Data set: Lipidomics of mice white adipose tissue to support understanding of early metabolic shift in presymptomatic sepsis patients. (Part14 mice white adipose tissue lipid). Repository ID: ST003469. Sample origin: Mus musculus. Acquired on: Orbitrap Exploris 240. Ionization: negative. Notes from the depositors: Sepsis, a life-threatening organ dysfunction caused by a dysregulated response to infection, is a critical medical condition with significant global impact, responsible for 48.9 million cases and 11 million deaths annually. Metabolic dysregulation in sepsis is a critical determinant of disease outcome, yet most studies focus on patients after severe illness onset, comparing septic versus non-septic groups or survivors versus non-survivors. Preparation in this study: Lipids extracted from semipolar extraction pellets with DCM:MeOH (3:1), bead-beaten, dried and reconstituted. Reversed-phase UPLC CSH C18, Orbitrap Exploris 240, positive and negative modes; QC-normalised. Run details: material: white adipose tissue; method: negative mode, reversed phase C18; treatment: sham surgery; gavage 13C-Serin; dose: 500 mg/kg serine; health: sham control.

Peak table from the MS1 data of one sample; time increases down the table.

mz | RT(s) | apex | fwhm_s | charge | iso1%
683.007 | 196 | 4.8e5 | 3 | - | -
678.061 | 196 | 4.8e5 | 5 | 1 | 58
625.030 | 196 | 4.1e5 | 3 | 1 | 34
848.059 | 196 | 3.5e5 | 3 | 1 | 82
606.140 | 196 | 2.8e5 | 5 | - | -
910.281 | 196 | 2.2e5 | 4 | - | -
201.071 | 196 | 2.2e5 | 5 | - | -
685.003 | 196 | 2.0e5 | 4 | - | -
701.082 | 196 | 1.8e5 | 6 | - | -
748.046 | 197 | 4.4e5 | 3 | 1 | 55
916.307 | 197 | 2.1e5 | 5 | - | -
627.268 | 197 | 1.8e5 | 3 | - | -
740.016 | 197 | 1.6e5 | 3 | - | -
744.047 | 197 | 1.1e6 | 4 | 1 | 61
734.018 | 197 | 8.4e5 | 3 | 1 | 53
755.077 | 197 | 3.0e5 | 10 | - | -
645.131 | 197 | 2.3e5 | 5 | - | -
597.102 | 197 | 2.1e5 | 4 | - | -
297.047 | 199 | 8.8e5 | 5 | - | -
745.117 | 199 | 6.9e5 | 4 | 1 | 66
210.950 | 199 | 5.2e5 | 10 | - | -
221.842 | 199 | 4.9e5 | 10 | - | -
655.068 | 199 | 3.5e5 | 5 | - | -
221.025 | 199 | 2.9e5 | 18 | - | -
656.069 | 199 | 2.5e5 | 3 | 1 | 63
502.138 | 199 | 2.4e5 | 8 | - | -
231.917 | 199 | 2.1e5 | 8 | - | -
505.051 | 199 | 2.0e5 | 3 | - | -
298.047 | 199 | 1.9e5 | 4 | - | -
257.819 | 199 | 1.6e5 | 9 | - | -
219.845 | 199 | 7.3e5 | 9 | - | -
803.105 | 199 | 5.8e5 | 3 | 1 | 73
256.955 | 199 | 4.4e5 | 10 | - | -
470.102 | 199 | 3.2e5 | 3 | 1 | 20
468.105 | 199 | 3.1e5 | 4 | - | -
225.897 | 199 | 2.3e5 | 8 | - | -
239.949 | 199 | 2.1e5 | 10 | - | -
255.822 | 199 | 1.9e5 | 8 | - | -
777.071 | 199 | 1.7e5 | 4 | - | -
821.116 | 200 | 9.3e5 | 3 | 1 | 75
215.868 | 200 | 3.8e5 | 9 | - | -
229.921 | 200 | 2.9e5 | 8 | - | -
217.866 | 200 | 2.9e5 | 9 | - | -
523.060 | 200 | 2.4e5 | 3 | - | -
935.108 | 200 | 2.2e5 | 5 | 1 | 80
229.874 | 200 | 2.0e5 | 9 | - | -
371.066 | 200 | 2.0e5 | 3 | 1 | 26
585.136 | 200 | 1.9e5 | 3 | - | -
219.892 | 200 | 1.8e5 | 9 | - | -
221.889 | 200 | 1.6e5 | 28 | - | -
785.092 | 201 | 1.5e6 | 3 | 1 | 61
805.992 | 201 | 7.6e5 | 3 | 1 | 58
707.076 | 201 | 5.1e5 | 3 | 1 | 67
734.098 | 201 | 3.9e5 | 3 | 1 | 63
493.242 | 201 | 2.6e5 | 14 | 1 | 28
816.020 | 201 | 2.2e5 | 3 | 1 | 61
833.074 | 201 | 2.1e5 | 3 | 1 | 46
299.002 | 201 | 2.0e5 | 13 | - | -
843.967 | 201 | 1.6e5 | 3 | 1 | 40
797.961 | 201 | 6.8e5 | 3 | 1 | 57
795.964 | 201 | 5.8e5 | 4 | 1 | 59
789.064 | 201 | 3.5e5 | 3 | 1 | 36
207.837 | 202 | 4.4e5 | 10 | - | -
205.840 | 204 | 4.1e5 | 9 | - | -
209.834 | 204 | 1.7e5 | 8 | - | -
621.111 | 205 | 9.3e5 | 3 | 1 | 49
630.007 | 205 | 7.2e5 | 3 | 1 | 41
640.036 | 205 | 6.6e5 | 3 | 1 | 48
660.000 | 205 | 3.9e5 | 5 | 1 | 53
634.002 | 205 | 2.3e5 | 3 | - | -
650.065 | 205 | 2.2e5 | 3 | - | -
621.976 | 205 | 1.6e5 | 3 | - | -
734.017 | 206 | 1.1e6 | 5 | 1 | 57
754.075 | 206 | 6.8e5 | 4 | 1 | 76
775.968 | 206 | 1.9e5 | 5 | - | -
373.045 | 206 | 1.6e5 | 5 | - | -
297.047 | 207 | 4.8e5 | 4 | - | -
769.032 | 207 | 4.1e5 | 5 | 1 | 73
701.028 | 207 | 3.6e5 | 4 | 1 | 70
203.074 | 207 | 3.4e5 | 4 | - | -
699.107 | 207 | 3.1e5 | 5 | 1 | 52
816.012 | 207 | 3.0e5 | 4 | 1 | 57
814.013 | 207 | 2.6e5 | 5 | 1 | 77
761.080 | 207 | 2.1e5 | 5 | - | -
645.130 | 207 | 1.9e5 | 4 | - | -
593.122 | 207 | 1.2e6 | 4 | 1 | 52
203.087 | 207 | 1.0e6 | 4 | - | -
589.070 | 207 | 7.0e5 | 4 | 1 | 35
759.004 | 207 | 5.7e5 | 5 | 1 | 68
639.127 | 207 | 5.3e5 | 4 | - | -
771.108 | 207 | 4.4e5 | 4 | 1 | 50
796.009 | 207 | 4.2e5 | 5 | 1 | 57
640.128 | 207 | 4.0e5 | 3 | - | -
1224.273 | 207 | 3.9e5 | 3 | 1 | 81
1274.198 | 207 | 3.8e5 | 4 | 1 | 109
806.038 | 207 | 3.0e5 | 3 | - | -
595.099 | 207 | 2.8e5 | 3 | 1 | 56
770.107 | 207 | 2.8e5 | 5 | - | -
683.135 | 207 | 2.7e5 | 4 | 1 | 64
1116.213 | 207 | 2.5e5 | 3 | - | -
771.977 | 207 | 2.5e5 | 5 | 1 | 61
670.116 | 207 | 2.5e5 | 4 | - | -
1207.259 | 207 | 2.4e5 | 3 | - | -
449.043 | 207 | 2.1e5 | 4 | - | -
956.261 | 207 | 2.0e5 | 5 | - | -
201.071 | 207 | 2.0e5 | 4 | - | -
940.873 | 207 | 1.7e5 | 3 | - | -
700.022 | 207 | 1.7e5 | 4 | - | -
757.013 | 207 | 1.7e5 | 3 | - | -
227.494 | 207 | 1.5e5 | 4 | - | -
773.971 | 208 | 3.2e5 | 5 | 1 | 65
824.042 | 208 | 3.1e5 | 4 | 1 | 46
641.106 | 208 | 3.0e5 | 4 | 1 | 59
795.089 | 208 | 2.3e5 | 4 | 1 | 55
744.140 | 208 | 2.2e5 | 3 | - | -
696.149 | 208 | 2.1e5 | 4 | - | -
762.077 | 208 | 2.1e5 | 5 | 1 | 70
719.967 | 209 | 1.7e5 | 5 | - | -
721.964 | 209 | 1.6e5 | 5 | - | -
365.884 | 209 | 1.9e5 | 14 | - | -
972.276 | 209 | 1.7e5 | 2 | - | -
804.013 | 211 | 1.5e5 | 3 | 1 | 60
759.987 | 211 | 1.5e6 | 3 | 1 | 66
741.062 | 211 | 1.3e6 | 3 | 1 | 62
785.092 | 211 | 1.2e6 | 4 | 1 | 58
707.076 | 211 | 1.1e6 | 4 | 1 | 60
797.962 | 211 | 1.0e6 | 3 | 1 | 51
795.964 | 211 | 8.3e5 | 3 | 1 | 66
770.016 | 211 | 6.5e5 | 3 | 1 | 59
717.105 | 211 | 3.9e5 | 4 | 1 | 69
734.095 | 211 | 2.6e5 | 4 | 1 | 60
805.991 | 211 | 2.1e5 | 3 | 1 | 62
912.003 | 213 | 1.6e5 | 5 | 1 | 55
489.111 | 213 | 1.7e5 | 3 | 1 | 52
207.837 | 214 | 4.9e5 | 13 | - | -
693.969 | 214 | 4.6e5 | 4 | 1 | 41
714.055 | 214 | 3.1e5 | 4 | 1 | 57
681.943 | 214 | 2.5e5 | 3 | 1 | 52
217.866 | 214 | 2.2e5 | 13 | - | -
341.049 | 214 | 2.1e5 | 22 | - | -
679.945 | 214 | 2.0e5 | 3 | 1 | 64
653.083 | 214 | 1.8e5 | 3 | - | -
689.974 | 214 | 1.3e6 | 4 | 1 | 50
700.002 | 214 | 1.2e6 | 4 | 1 | 57
744.049 | 214 | 4.4e5 | 6 | 1 | 60
710.031 | 214 | 4.0e5 | 4 | 1 | 54
736.016 | 214 | 2.2e5 | 9 | - | -
703.994 | 214 | 1.7e5 | 4 | 1 | 34
754.076 | 214 | 1.7e5 | 5 | - | -
640.036 | 216 | 8.6e5 | 4 | 1 | 44
650.064 | 216 | 2.6e5 | 3 | 1 | 44
634.002 | 216 | 2.5e5 | 4 | 1 | 31
456.106 | 216 | 2.0e5 | 4 | 1 | 23
621.111 | 217 | 1.0e6 | 4 | 1 | 43
630.007 | 217 | 7.4e5 | 4 | 1 | 49
205.840 | 218 | 4.7e5 | 13 | - | -
804.014 | 218 | 1.9e5 | 5 | 1 | 66
261.892 | 219 | 1.9e5 | 25 | - | -
219.845 | 220 | 5.9e5 | 14 | - | -
229.920 | 220 | 2.1e5 | 13 | - | -
299.002 | 220 | 1.6e5 | 14 | - | -
209.834 | 220 | 1.8e5 | 14 | - | -
746.046 | 222 | 2.1e5 | 3 | - | -
806.043 | 222 | 3.7e5 | 9 | - | -
816.071 | 223 | 3.6e5 | 10 | - | -
878.077 | 223 | 3.6e5 | 8 | - | -
521.081 | 223 | 3.4e5 | 6 | - | -
846.011 | 224 | 1.1e6 | 11 | - | -
746.167 | 224 | 1.0e6 | 5 | 1 | 53
814.101 | 224 | 6.2e5 | 5 | 1 | 33
709.170 | 224 | 5.9e5 | 5 | - | -
773.068 | 224 | 5.1e5 | 5 | - | -
731.067 | 224 | 5.0e5 | 4 | - | -
538.411 | 224 | 4.7e5 | 4 | - | -
317.072 | 224 | 4.5e5 | 5 | - | -
849.123 | 224 | 3.9e5 | 5 | - | -
867.128 | 224 | 3.7e5 | 6 | - | -
832.044 | 224 | 3.7e5 | 10 | - | -
834.042 | 224 | 3.6e5 | 8 | - | -
817.071 | 224 | 3.2e5 | 9 | - | -
315.058 | 224 | 2.5e5 | 3 | - | -
844.148 | 224 | 2.4e5 | 7 | - | -
773.142 | 224 | 2.4e5 | 7 | - | -
826.101 | 224 | 2.3e5 | 6 | - | -
299.026 | 224 | 2.1e5 | 4 | - | -
815.152 | 224 | 1.9e5 | 8 | - | -
869.128 | 224 | 1.9e5 | 7 | - | -
298.046 | 224 | 1.3e6 | 3 | - | -
754.177 | 224 | 9.3e5 | 5 | - | -
299.044 | 224 | 7.7e5 | 3 | - | -
507.121 | 224 | 6.4e5 | 5 | - | -
812.101 | 224 | 5.3e5 | 5 | - | -
896.080 | 224 | 5.1e5 | 5 | 1 | 79
1419.266 | 224 | 5.1e5 | 4 | - | -
763.157 | 224 | 5.0e5 | 5 | 1 | 69
813.101 | 224 | 5.0e5 | 5 | - | -
710.169 | 224 | 4.7e5 | 4 | - | -
784.096 | 224 | 4.6e5 | 4 | - | -
711.168 | 224 | 4.2e5 | 4 | - | -
431.104 | 224 | 4.1e5 | 3 | - | -
